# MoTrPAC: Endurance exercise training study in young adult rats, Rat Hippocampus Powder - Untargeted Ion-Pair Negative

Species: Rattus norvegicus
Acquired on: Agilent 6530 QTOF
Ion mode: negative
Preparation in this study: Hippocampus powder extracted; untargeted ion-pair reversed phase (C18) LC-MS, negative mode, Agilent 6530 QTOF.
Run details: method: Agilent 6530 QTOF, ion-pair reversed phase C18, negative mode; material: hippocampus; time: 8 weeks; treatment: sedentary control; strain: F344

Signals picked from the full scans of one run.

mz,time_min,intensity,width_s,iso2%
672.250,14.76,1.8e3,10,-
529.298,14.76,1.6e3,4,-
1079.604,14.76,1.3e3,4,-
508.275,14.76,1.2e3,12,-
980.156,14.76,9.8e2,7,-
1138.016,14.76,9.7e2,8,-
994.017,14.76,9.3e2,13,-
1135.679,14.78,4.4e3,8,-
253.216,14.78,3.9e3,8,-
1182.685,14.78,3.9e3,7,-
533.286,14.78,3.2e3,10,-
845.179,14.78,2.8e3,6,-
489.365,14.78,2.0e3,18,-
1142.686,14.78,1.9e3,6,-
637.276,14.78,1.7e3,10,-
456.332,14.78,1.4e3,6,-
725.229,14.78,1.4e3,9,-
132.923,14.78,1.3e3,5,-
966.004,14.78,1.2e3,16,-
868.564,14.78,1.2e3,8,-
810.205,14.78,1.2e3,7,-
1015.133,14.78,1.1e3,9,-
574.309,14.78,1.1e3,22,-
1120.021,14.78,1.0e3,10,-
495.326,14.78,1.0e3,10,-
1080.013,14.78,9.1e2,7,-
522.301,14.80,4.6e3,8,-
876.502,14.80,4.5e3,6,-
640.250,14.80,3.7e3,10,-
330.263,14.80,3.7e3,6,-
390.285,14.80,3.3e3,6,-
570.328,14.80,3.0e3,27,-
1098.657,14.80,3.0e3,7,-
731.622,14.80,1.9e3,31,-
390.310,14.80,1.8e3,16,-
945.475,14.80,1.8e3,7,-
663.298,14.80,1.3e3,7,-
498.303,14.80,1.2e3,7,-
538.334,14.80,1.2e3,4,-
1164.014,14.80,1.1e3,8,-
498.349,14.80,1.0e3,8,-
1186.714,14.80,9.8e2,5,-
454.264,14.81,2.3e3,5,-
390.305,14.81,2.2e3,7,-
916.438,14.81,2.0e3,5,-
967.459,14.81,1.8e3,7,-
541.309,14.81,1.8e3,6,-
554.451,14.81,1.8e3,5,-
613.275,14.81,1.5e3,8,-
894.457,14.81,1.4e3,4,-
1034.140,14.81,1.1e3,13,-
1066.006,14.81,1.0e3,5,-
850.467,14.83,4.3e3,12,-
616.248,14.83,3.1e3,7,-
742.425,14.83,2.5e3,6,-
955.975,14.83,2.2e3,11,-
1033.991,14.83,2.1e3,8,-
331.234,14.83,2.1e3,9,-
727.642,14.83,1.4e3,31,-
957.430,14.83,1.3e3,9,-
881.531,14.83,1.1e3,6,-
984.594,14.83,1.0e3,6,-
378.156,14.85,4.1e3,4,-
651.389,14.85,3.8e3,10,-
407.186,14.85,3.7e3,12,-
791.482,14.85,3.3e3,5,-
667.623,14.85,2.3e3,27,-
721.413,14.85,2.2e3,5,-
872.450,14.85,2.1e3,11,-
632.279,14.85,2.0e3,22,41
394.228,14.85,1.9e3,4,-
892.514,14.85,1.8e3,14,-
607.367,14.85,1.4e3,5,-
63.993,14.85,1.3e3,14,-
818.496,14.85,1.3e3,5,-
492.164,14.85,1.3e3,7,-
648.306,14.85,1.1e3,5,-
868.517,14.86,4.5e3,11,-
552.330,14.86,4.4e3,10,-
507.272,14.86,4.1e3,13,-
580.115,14.86,3.3e3,12,-
746.458,14.86,2.6e3,5,-
691.295,14.86,2.0e3,5,-
826.467,14.86,2.0e3,11,-
954.494,14.86,1.5e3,7,-
848.452,14.86,1.5e3,8,-
542.308,14.86,1.5e3,26,-
728.593,14.86,1.2e3,50,-
776.421,14.86,1.0e3,6,-
669.295,14.86,9.7e2,5,-
806.619,14.86,9.7e2,27,-
611.400,14.88,3.4e3,4,-
665.093,14.88,3.1e3,12,-
673.357,14.88,2.1e3,10,-
750.071,14.88,2.1e3,11,-
604.351,14.88,1.8e3,5,-
953.491,14.88,1.5e3,10,-
835.046,14.88,1.5e3,12,-
402.296,14.88,1.4e3,17,-
489.189,14.88,1.4e3,9,-
618.298,14.88,1.1e3,12,-
925.164,14.88,9.4e2,14,-
578.333,14.90,4.7e3,8,-
730.619,14.90,3.2e3,32,-
435.211,14.90,1.8e3,8,-
873.456,14.90,1.4e3,11,-
920.025,14.90,1.3e3,7,-
728.643,14.90,1.2e3,17,-
883.614,14.90,1.1e3,30,-
656.383,14.93,2.3e3,14,-
779.209,14.95,4.1e3,13,-
1049.563,14.95,4.1e3,9,-
552.274,14.95,3.5e3,7,-
714.296,14.95,2.6e3,14,-
864.186,14.95,2.5e3,14,-
949.164,14.95,2.4e3,8,-
691.259,14.95,2.1e3,14,-
475.330,14.95,1.6e3,24,-
1047.545,14.95,1.5e3,11,-
884.251,14.95,1.1e3,17,-
799.275,14.95,1.1e3,17,-
1119.118,14.95,1.0e3,11,-
607.283,14.96,3.1e3,6,-
1067.609,14.98,3.7e3,9,38
1025.562,14.98,2.6e3,7,-
755.211,14.98,2.3e3,14,-
446.287,14.98,2.2e3,5,-
711.324,14.98,2.0e3,15,-
708.348,14.98,1.9e3,14,-
1054.342,14.98,1.8e3,8,-
664.289,14.98,1.7e3,12,-
1152.586,14.98,1.2e3,13,-
840.188,14.98,1.2e3,15,-
772.306,14.98,1.2e3,8,-
1010.141,14.98,1.1e3,6,-
468.285,14.98,1.0e3,9,-
684.349,15.00,4.9e3,14,-
687.324,15.00,4.5e3,10,-
582.282,15.00,4.4e3,13,-
570.287,15.00,3.8e3,13,-
327.194,15.00,3.4e3,8,-
1043.609,15.00,2.8e3,9,-
670.233,15.00,2.8e3,13,-
612.360,15.00,2.7e3,8,-
656.265,15.00,2.4e3,7,-
1148.654,15.00,1.7e3,5,-
667.258,15.00,1.2e3,12,-
546.282,15.00,1.0e3,15,-
766.355,15.00,9.9e2,12,-
656.422,15.01,3.7e3,6,-
775.275,15.01,3.5e3,8,-
860.253,15.01,2.9e3,10,-
568.335,15.01,2.8e3,5,-
1030.207,15.01,1.3e3,9,-
132.923,15.01,1.1e3,6,-
542.300,15.01,1.1e3,5,-
353.216,15.01,1.0e3,8,-
533.289,15.01,9.0e2,8,-
557.292,15.03,2.2e3,7,-
945.230,15.03,1.9e3,17,-
558.296,15.03,1.7e3,28,-
476.277,15.03,1.7e3,4,-
457.235,15.03,1.5e3,10,-
700.415,15.03,1.4e3,7,-
378.241,15.03,1.1e3,10,-
478.296,15.03,1.1e3,6,-
401.898,15.03,1.0e3,7,-
389.999,15.03,9.1e2,7,-
362.237,15.05,3.7e3,6,-
679.247,15.05,2.7e3,6,-
1093.672,15.05,2.4e3,8,-
349.207,15.05,1.6e3,4,-
769.326,15.05,1.4e3,14,-
869.563,15.05,1.3e3,7,-
788.461,15.05,1.2e3,5,-
882.535,15.05,1.1e3,6,-
676.273,15.05,1.0e3,7,-
377.191,15.05,9.4e2,8,-
591.293,15.06,4.0e3,7,-
1137.698,15.06,3.4e3,8,-
337.205,15.06,3.4e3,6,-
491.323,15.06,1.6e3,13,-
469.029,15.06,1.5e3,16,-
421.204,15.06,1.3e3,11,-
673.295,15.06,1.3e3,5,-
868.561,15.06,1.3e3,5,-
543.310,15.06,1.2e3,10,-
660.348,15.06,1.2e3,7,-
495.337,15.06,1.1e3,10,-
849.203,15.06,1.0e3,5,-
849.064,15.06,1.0e3,6,-
447.215,15.06,1.0e3,6,-
934.179,15.06,9.8e2,5,-
424.178,15.08,4.8e3,6,-
1096.647,15.08,4.6e3,8,30
1181.725,15.08,4.4e3,10,28
1052.622,15.08,3.9e3,5,-
682.284,15.08,3.2e3,5,-
509.156,15.08,2.3e3,6,-
493.337,15.08,2.2e3,26,-
